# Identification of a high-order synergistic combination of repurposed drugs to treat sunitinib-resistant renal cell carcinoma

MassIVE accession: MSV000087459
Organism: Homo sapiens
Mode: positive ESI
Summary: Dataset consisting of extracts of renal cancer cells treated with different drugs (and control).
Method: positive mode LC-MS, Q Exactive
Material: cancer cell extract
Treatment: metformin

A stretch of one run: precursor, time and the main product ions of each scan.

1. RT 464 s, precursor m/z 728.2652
dominant, >50%: [91.058	418.995]
major, 20-50%: [73.047	167.055	225.044	239.095	299.063	344.977	355.070	415.039	489.055]
minor, 5-20%: [114.074	149.045	177.040	285.012	359.029	400.981	402.963	462.335	503.070	505.086	577.127]

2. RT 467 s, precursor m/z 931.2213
dominant, >50%: [931.223]
minor, 5-20%: [73.047	91.058]
trace, <5%: [75.044	92.057	93.055	167.056	223.064	227.040	285.010	286.011	287.008	299.063	301.060	357.069	358.069	359.069	363.027	373.100	375.100	433.082	449.119]

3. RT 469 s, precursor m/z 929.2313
dominant, >50%: [91.058	929.224]
major, 20-50%: [73.047	287.007	301.059	357.068]
minor, 5-20%: [75.044	93.055	167.055	225.043	285.009	286.008	299.060	300.063	355.069	356.068	358.068	360.030	361.025	372.105	373.101	431.088]

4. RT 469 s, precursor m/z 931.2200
dominant, >50%: [931.223]
minor, 5-20%: [73.047	91.058]
trace, <5%: [118.901	131.163	167.055	225.006	273.137	419.228	511.719	511.858	813.280]

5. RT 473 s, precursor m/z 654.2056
dominant, >50%: [225.043	299.062	355.070]
major, 20-50%: [73.047	91.058	223.064	285.009	297.082]
minor, 5-20%: [167.056	227.023	239.095	281.052	300.062	356.072	371.101	373.080]
trace, <5%: [121.862	225.063	283.031	377.125	418.996	500.125]

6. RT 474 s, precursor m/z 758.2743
dominant, >50%: [73.047	91.058	167.055	299.061	355.070]
major, 20-50%: [225.043	239.095	285.010	359.028	429.089]
minor, 5-20%: [149.045	223.064	283.030	342.997	344.978	356.069	369.084	371.102	415.037	418.996	445.120	503.108]

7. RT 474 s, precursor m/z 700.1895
dominant, >50%: [237.079]
minor, 5-20%: [73.047	91.058	223.064	225.043	238.080	285.009	299.062	355.070	359.029	371.102	429.089]
trace, <5%: [107.052	149.045	167.055	181.071	239.095	266.999	311.098	356.071	445.118	700.195]

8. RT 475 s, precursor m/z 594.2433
dominant, >50%: [299.062]
major, 20-50%: [91.058	239.095	355.070]
minor, 5-20%: [73.047	225.043	281.052	283.030	285.009	297.083	300.061	371.100	373.079	445.120]
trace, <5%: [114.073	167.055	221.085	223.064	240.094	266.999	286.012	356.071]

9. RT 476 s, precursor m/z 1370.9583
dominant, >50%: [383.140	439.203	495.266	551.328	663.453	708.511	709.515]
major, 20-50%: [327.078	440.206	496.269	552.332	607.391	608.394	664.457]
minor, 5-20%: [328.081	384.144	710.520]
trace, <5%: [251.047	497.272	553.333	609.400	665.460]

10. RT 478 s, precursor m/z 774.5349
dominant, >50%: [112.087]
major, 20-50%: [111.092]
minor, 5-20%: [73.047	91.058	285.010	299.062	355.070	371.101]
trace, <5%: [70.066	110.071	113.090	113.107	167.055	223.064	225.043	239.095	297.083	300.062	356.069	359.028	429.089	445.121]

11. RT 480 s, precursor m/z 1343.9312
dominant, >50%: [439.203	495.266	551.328	663.453	664.457]
major, 20-50%: [327.078	383.140	496.269	552.331	607.390]
minor, 5-20%: [328.081	384.145	440.207	608.394	665.455]
trace, <5%: [147.117	248.758	251.048	553.343	670.697]

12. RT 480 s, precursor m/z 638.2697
dominant, >50%: [73.047	91.058	167.055	299.062	359.028	429.088]
major, 20-50%: [239.095	285.010	355.069	503.105]
minor, 5-20%: [149.044	225.042	273.125	283.032	342.997	344.976	360.028	373.080	415.038	430.090	519.140	542.157]

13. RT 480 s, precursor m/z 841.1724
dominant, >50%: [91.058	841.173]
major, 20-50%: [73.047]
minor, 5-20%: [93.055	167.056	227.041	287.006	288.009	289.005	299.061	301.059	302.060	303.058	357.067	358.069	359.065	362.028	363.027	372.105	373.098	374.099	375.097]

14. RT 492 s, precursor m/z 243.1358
dominant, >50%: [161.083	202.109]
major, 20-50%: [220.120	243.136]
minor, 5-20%: [120.056	179.093]
trace, <5%: [58.081	68.050	78.943	95.061	154.843]

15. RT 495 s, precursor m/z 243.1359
dominant, >50%: [161.083	202.109]
major, 20-50%: [220.120	243.137]
minor, 5-20%: [120.056	163.099	175.098	179.092]
trace, <5%: [82.916	95.061	130.001	149.083	185.083	202.256]

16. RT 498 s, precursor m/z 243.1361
dominant, >50%: [161.083	202.109]
major, 20-50%: [220.120	243.136]
minor, 5-20%: [179.094]
trace, <5%: [67.919	69.945	89.968	93.104	95.061	108.056	120.056	136.087	161.967]

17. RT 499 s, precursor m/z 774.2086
dominant, >50%: [237.080]
major, 20-50%: [111.092]
minor, 5-20%: [73.048	91.058	112.087	167.056	223.065	225.043	238.080	285.010	299.062	355.068	359.030	371.103]
trace, <5%: [138.106	149.046	181.073	298.326	311.100	316.798	429.089	494.352]

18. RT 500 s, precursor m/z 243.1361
dominant, >50%: [161.083	202.109]
major, 20-50%: [220.120]
minor, 5-20%: [120.056	179.094	243.137]
trace, <5%: [101.961	105.912	146.818	216.124]

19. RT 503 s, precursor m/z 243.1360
dominant, >50%: [161.083	202.109]
major, 20-50%: [220.119	243.137]
minor, 5-20%: [120.056	134.071	175.097	179.093]
trace, <5%: [68.050	74.097	82.047	200.094]

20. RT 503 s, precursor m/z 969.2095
dominant, >50%: [73.048	74.097	91.058	299.062]
major, 20-50%: [167.056	225.043	285.010	300.064	355.071	356.071	359.029	371.102]
minor, 5-20%: [149.045	223.064	239.096	286.011	372.102	415.038	419.998	429.090	446.123	969.200]

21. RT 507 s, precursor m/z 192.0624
dominant, >50%: [128.020]
major, 20-50%: [146.030]
minor, 5-20%: [68.983	82.014	86.993	100.025	105.004	110.009	118.035	151.036]
trace, <5%: [129.021]

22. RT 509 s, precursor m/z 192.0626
dominant, >50%: [128.020]
major, 20-50%: [146.030]
minor, 5-20%: [82.014	86.993	100.025	105.004	110.009	118.035]
trace, <5%: [68.983	123.014	129.021	151.036	169.039]

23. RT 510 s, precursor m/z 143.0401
dominant, >50%: [79.019]
major, 20-50%: [88.024]
minor, 5-20%: [56.966	70.013	120.024]
trace, <5%: [61.008	84.960	97.008]

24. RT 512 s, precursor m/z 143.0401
dominant, >50%: [79.019]
major, 20-50%: [88.024]
minor, 5-20%: [56.966	70.013	84.960	120.024]
trace, <5%: [61.008	97.008	97.029	102.971]

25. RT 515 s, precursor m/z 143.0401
dominant, >50%: [79.019	88.024]
major, 20-50%: [84.960	120.024]
minor, 5-20%: [56.966	70.013]
trace, <5%: [78.998	97.008	97.029	102.014	102.971	120.981]

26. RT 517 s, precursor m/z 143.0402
dominant, >50%: [79.019	84.960	88.024]
major, 20-50%: [120.024]
minor, 5-20%: [56.966	70.013	97.008	102.971]
trace, <5%: [78.998	97.029	102.013	102.022	120.981]

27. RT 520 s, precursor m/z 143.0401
dominant, >50%: [84.960]
major, 20-50%: [79.019	120.024]
minor, 5-20%: [56.966	70.013	88.024	97.008	102.971]
trace, <5%: [60.987	78.998	102.013	102.022	120.981	125.987]

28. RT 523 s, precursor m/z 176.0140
dominant, >50%: [125.003]
major, 20-50%: [97.008	106.992	128.951	146.962]
minor, 5-20%: [55.935	78.998	135.946	153.956	158.003	176.014]
trace, <5%: [72.938	74.954	88.969	90.948	105.935	107.951	125.962	134.962	148.019	152.998	158.962]

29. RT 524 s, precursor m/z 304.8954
dominant, >50%: [90.977	263.906]
major, 20-50%: [253.881	286.932]
minor, 5-20%: [180.889	197.892	215.902	226.895	264.908	276.897	281.876	281.916]
trace, <5%: [84.961	102.941	138.868]

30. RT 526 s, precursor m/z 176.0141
dominant, >50%: [125.003]
major, 20-50%: [97.008	106.992]
minor, 5-20%: [55.935	78.998	128.951	135.946	146.962	153.956	158.003	176.014]
trace, <5%: [72.938	88.969	90.948	107.951	114.972	125.961	130.008	134.961	148.019	152.972	158.962]

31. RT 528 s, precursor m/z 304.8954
dominant, >50%: [90.977	263.906]
major, 20-50%: [253.881	281.917]
minor, 5-20%: [197.892	215.903	226.893	276.897	281.879	286.929]
trace, <5%: [61.030	78.015	106.951	111.116	114.057	240.750]

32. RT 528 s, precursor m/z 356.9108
dominant, >50%: [90.977	288.923]
major, 20-50%: [220.935]
minor, 5-20%: [287.885	315.884	320.860]
trace, <5%: [74.048	250.184	256.719]

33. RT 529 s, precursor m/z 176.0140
dominant, >50%: [125.003]
major, 20-50%: [97.008	106.992]
minor, 5-20%: [55.935	78.998	128.951	135.946	146.962	153.956	158.003	176.014]
trace, <5%: [72.938	88.969	90.948	107.951	125.961	148.019	158.962]

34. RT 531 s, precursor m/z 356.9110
dominant, >50%: [90.977]
major, 20-50%: [220.935	288.922]
minor, 5-20%: [315.885	320.863	338.870]
trace, <5%: [78.987	78.992]

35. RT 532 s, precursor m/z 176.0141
dominant, >50%: [125.003]
major, 20-50%: [97.008	106.992	176.014]
minor, 5-20%: [55.935	78.998	128.951	135.946	146.962	153.956	158.003]
trace, <5%: [72.938	88.969	90.948	107.951	125.961	130.008	148.019	152.998	158.962]

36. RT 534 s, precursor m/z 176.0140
dominant, >50%: [125.003]
major, 20-50%: [97.008	106.992]
minor, 5-20%: [55.935	78.998	128.951	135.946	146.962	153.956	158.003	176.014]
trace, <5%: [72.938	88.969	90.948	107.951	114.972	120.024	125.962	130.008	148.019	152.997	158.962]

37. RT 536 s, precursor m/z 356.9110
dominant, >50%: [90.977]
major, 20-50%: [220.935	288.923]
minor, 5-20%: [320.863	338.871]
trace, <5%: [124.018	175.950	221.912	315.883	320.115]

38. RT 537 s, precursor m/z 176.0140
dominant, >50%: [125.003]
major, 20-50%: [97.008	106.992]
minor, 5-20%: [55.935	78.998	128.951	135.946	146.962	153.956	158.003	176.014]
trace, <5%: [72.938	84.960	88.969	90.948	107.951	125.961	130.008	148.019	152.998	158.962]

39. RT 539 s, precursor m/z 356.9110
dominant, >50%: [90.977]
major, 20-50%: [220.936	288.922]
minor, 5-20%: [320.860	332.839]
trace, <5%: [186.947]

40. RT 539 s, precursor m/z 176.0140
dominant, >50%: [125.003]
major, 20-50%: [97.008	106.992]
minor, 5-20%: [55.935	78.998	128.951	135.946	146.962	153.956	158.003	176.014]
trace, <5%: [70.959	88.969	90.948	107.951	114.972	125.961	148.019	152.998	158.962]
